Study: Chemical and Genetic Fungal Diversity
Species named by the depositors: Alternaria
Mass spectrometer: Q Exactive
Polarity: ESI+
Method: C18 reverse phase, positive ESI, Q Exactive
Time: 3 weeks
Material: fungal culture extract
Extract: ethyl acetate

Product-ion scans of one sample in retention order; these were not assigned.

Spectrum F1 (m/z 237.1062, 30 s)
{"data": [[70.065, 83], [136.075, 131], [139.038, 57], [146.060, 105], [153.054, 56], [173.095, 62], [174.055, 133], [177.054, 67], [191.069, 56], [191.106, 66], [192.064, 134], [195.075, 65], [196.096, 99], [197.080, 110], [205.081, 87], [218.087, 88], [220.059, 113], [237.105, 999]]}

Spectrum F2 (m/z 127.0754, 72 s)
{"data": [[57.034, 32], [57.070, 30], [67.054, 145], [69.033, 95], [71.049, 37], [79.054, 146], [81.033, 74], [81.070, 999], [82.065, 70], [82.073, 52], [83.049, 77], [85.028, 42], [85.051, 47], [85.065, 309], [99.044, 28], [109.028, 112], [109.065, 136], [127.073, 538]]}

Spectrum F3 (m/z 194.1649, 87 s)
{"data": [[69.045, 37], [98.071, 31], [110.060, 72], [126.115, 120], [135.044, 214], [149.059, 33], [152.070, 27], [165.065, 41], [165.088, 999], [177.054, 82], [194.165, 395]]}

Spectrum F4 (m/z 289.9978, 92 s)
{"data": [[81.070, 37], [95.085, 41], [107.049, 44], [118.065, 40], [123.080, 35], [207.945, 65], [208.952, 61], [225.955, 999], [226.960, 63], [231.968, 151], [243.065, 39], [243.966, 275], [245.080, 76], [248.972, 44], [249.979, 44], [266.981, 262], [271.060, 67], [273.075, 34]]}

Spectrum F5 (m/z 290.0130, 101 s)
{"data": [[118.065, 85], [151.039, 999], [152.042, 59], [207.945, 60], [208.953, 124], [225.955, 689], [226.962, 95], [231.969, 316], [243.966, 185], [245.080, 58], [247.022, 40], [248.988, 261], [249.978, 81], [267.000, 606], [267.997, 40], [271.059, 48], [285.005, 47], [290.012, 222]]}

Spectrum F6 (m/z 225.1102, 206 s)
{"data": [[55.029, 31], [123.080, 34], [132.044, 260], [133.065, 42], [135.044, 140], [149.096, 40], [161.096, 46], [163.072, 999], [165.089, 112], [175.039, 34], [184.096, 75], [189.127, 49], [195.099, 31], [198.091, 39], [207.065, 60], [207.101, 43], [207.137, 96], [225.111, 66]]}

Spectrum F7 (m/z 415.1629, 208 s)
{"data": [[216.122, 20], [227.058, 255], [245.069, 999], [246.073, 59], [263.080, 657], [264.083, 40], [268.085, 70], [286.095, 32], [415.163, 456]]}

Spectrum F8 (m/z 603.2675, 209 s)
{"data": [[227.058, 80], [245.069, 542], [246.073, 30], [263.080, 375], [264.084, 21], [268.086, 31], [415.163, 999], [416.166, 113]]}

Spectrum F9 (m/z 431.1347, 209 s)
{"data": [[115.039, 60], [123.117, 135], [159.065, 119], [214.107, 117], [216.123, 515], [217.126, 72], [243.030, 90], [245.069, 166], [261.041, 999], [262.044, 70], [263.080, 105], [284.057, 107], [290.117, 50], [412.117, 175], [412.283, 65], [413.123, 194], [413.183, 59], [431.135, 236]]}

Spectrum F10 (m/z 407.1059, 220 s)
{"data": [[112.050, 38], [130.065, 64], [184.112, 55], [193.072, 226], [198.127, 70], [207.051, 33], [209.066, 50], [214.047, 43], [241.007, 40], [313.115, 920], [314.118, 92], [322.129, 95], [338.124, 47], [344.079, 33], [359.103, 69], [360.110, 63], [376.175, 30], [407.106, 999]]}

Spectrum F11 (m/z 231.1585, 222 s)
{"data": [[67.054, 113], [69.070, 89], [71.049, 260], [79.054, 76], [81.070, 154], [93.070, 178], [95.085, 194], [107.085, 109], [109.101, 132], [129.054, 157], [135.116, 999], [149.132, 135], [153.127, 697], [159.116, 100], [171.138, 111], [177.127, 194], [195.138, 374], [213.148, 162]]}

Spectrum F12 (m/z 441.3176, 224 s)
{"data": [[423.307, 12], [441.317, 999]]}

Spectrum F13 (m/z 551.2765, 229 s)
{"data": [[205.080, 141], [237.106, 57], [249.106, 369], [261.107, 25], [293.133, 281], [325.159, 264], [337.158, 999], [338.161, 63], [369.184, 138], [551.276, 340]]}

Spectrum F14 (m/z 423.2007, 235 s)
{"data": [[99.044, 47], [121.064, 49], [141.054, 54], [147.080, 46], [153.054, 999], [154.058, 49], [189.127, 40], [217.122, 54], [235.132, 51], [241.122, 31], [243.138, 59], [247.132, 40], [261.109, 61], [271.132, 54], [273.112, 37], [289.143, 41], [311.145, 65], [387.179, 40]]}

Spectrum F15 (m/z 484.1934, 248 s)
{"data": [[443.166, 999], [444.170, 143], [461.177, 31], [484.193, 129]]}

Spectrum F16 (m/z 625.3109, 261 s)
{"data": [[177.088, 29], [207.098, 37], [217.080, 169], [249.106, 644], [261.106, 120], [293.132, 72], [337.158, 999], [338.161, 72], [367.169, 87], [369.184, 880], [370.187, 65], [399.195, 35], [531.250, 58], [563.275, 459], [564.277, 64], [595.302, 297], [596.304, 44], [625.314, 38]]}

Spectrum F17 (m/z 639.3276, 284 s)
{"data": [[165.088, 67], [177.088, 82], [195.098, 47], [207.098, 74], [249.106, 102], [261.106, 58], [281.133, 32], [293.133, 136], [310.148, 33], [325.158, 45], [337.159, 277], [369.185, 118], [381.184, 39], [413.211, 87], [534.250, 39], [575.276, 29], [607.301, 50], [639.328, 999]]}

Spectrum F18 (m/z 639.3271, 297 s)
{"data": [[177.088, 55], [207.098, 40], [217.080, 29], [261.107, 41], [263.122, 22], [293.133, 490], [294.135, 33], [325.158, 552], [326.161, 42], [337.158, 999], [338.161, 75], [639.328, 274]]}

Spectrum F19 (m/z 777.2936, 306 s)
{"data": [[178.034, 152], [285.084, 244], [337.151, 815], [338.154, 90], [353.146, 999], [353.225, 93], [354.149, 105], [384.147, 156], [447.138, 24]]}

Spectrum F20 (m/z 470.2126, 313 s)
{"data": [[69.070, 39], [107.049, 35], [153.037, 36], [187.053, 62], [217.097, 35], [237.094, 45], [245.092, 126], [246.098, 42], [293.095, 115], [301.154, 46], [314.162, 151], [315.169, 999], [316.173, 116], [329.148, 135], [361.157, 60], [362.163, 32], [377.152, 262], [378.154, 38]]}

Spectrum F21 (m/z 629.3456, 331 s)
{"data": [[177.088, 946], [178.092, 29], [207.098, 999], [208.102, 48], [253.140, 54], [269.135, 30], [283.151, 637], [284.153, 36], [301.161, 101], [315.177, 26]]}

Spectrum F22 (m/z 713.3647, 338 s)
{"data": [[177.088, 38], [199.132, 23], [207.099, 29], [261.107, 22], [305.133, 31], [337.159, 999], [338.161, 83], [367.169, 483], [368.171, 41], [369.185, 282], [370.187, 26], [651.327, 119], [652.331, 23], [683.353, 39], [713.363, 205]]}

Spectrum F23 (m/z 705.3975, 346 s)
{"data": [[177.088, 924], [178.092, 38], [207.098, 999], [208.102, 48], [253.140, 56], [269.135, 28], [283.151, 541], [284.153, 35], [301.161, 100], [329.192, 29], [359.203, 49], [377.213, 54]]}

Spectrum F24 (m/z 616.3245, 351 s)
{"data": [[264.101, 23], [292.169, 25], [296.142, 46], [332.136, 22], [334.157, 43], [404.201, 22], [504.252, 71], [507.239, 23], [522.263, 999], [523.266, 171], [528.236, 119], [529.243, 60], [530.252, 22], [540.273, 183], [541.278, 31], [598.315, 96]]}

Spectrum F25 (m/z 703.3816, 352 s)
{"data": [[177.088, 935], [178.092, 38], [207.098, 999], [208.102, 45], [253.140, 69], [269.135, 31], [283.151, 555], [284.153, 41], [301.161, 130], [329.193, 35], [359.203, 38], [377.213, 68]]}

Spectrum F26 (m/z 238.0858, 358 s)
{"data": [[105.033, 72], [125.023, 31], [125.059, 26], [132.044, 37], [137.059, 26], [139.039, 29], [139.075, 21], [142.050, 34], [153.091, 87], [180.101, 24], [181.085, 51], [192.081, 19], [196.096, 32], [197.081, 102], [198.112, 930], [238.086, 999]]}

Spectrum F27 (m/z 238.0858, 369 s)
{"data": [[125.023, 40], [125.059, 30], [132.044, 31], [137.059, 33], [139.039, 34], [139.075, 24], [142.050, 40], [153.091, 107], [180.101, 32], [181.085, 58], [196.096, 33], [197.080, 113], [198.112, 999], [238.086, 798]]}

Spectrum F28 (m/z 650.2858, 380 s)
{"data": [[83.049, 21], [298.062, 35], [310.062, 26], [320.084, 24], [326.129, 28], [330.103, 77], [366.105, 25], [368.118, 56], [426.163, 23], [438.163, 21], [538.214, 81], [556.223, 999], [557.227, 233], [562.197, 142], [563.203, 54], [574.234, 170], [575.237, 45], [632.275, 61]]}

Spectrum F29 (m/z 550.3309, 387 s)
{"data": [[233.119, 48], [246.127, 47], [260.106, 37], [262.158, 31], [273.152, 30], [286.157, 31], [304.169, 32], [330.185, 52], [378.184, 78], [393.207, 36], [410.210, 75], [411.216, 39], [463.248, 65], [466.236, 36], [480.251, 378], [481.260, 999], [482.263, 162], [550.331, 215]]}

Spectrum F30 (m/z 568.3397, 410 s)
{"data": [[135.077, 199], [236.106, 104], [246.127, 113], [259.135, 98], [262.155, 151], [304.168, 98], [314.189, 111], [378.182, 111], [410.210, 112], [462.287, 130], [480.244, 184], [481.259, 999], [482.264, 519], [498.262, 381], [499.269, 141], [532.319, 157], [550.331, 416], [568.341, 706]]}
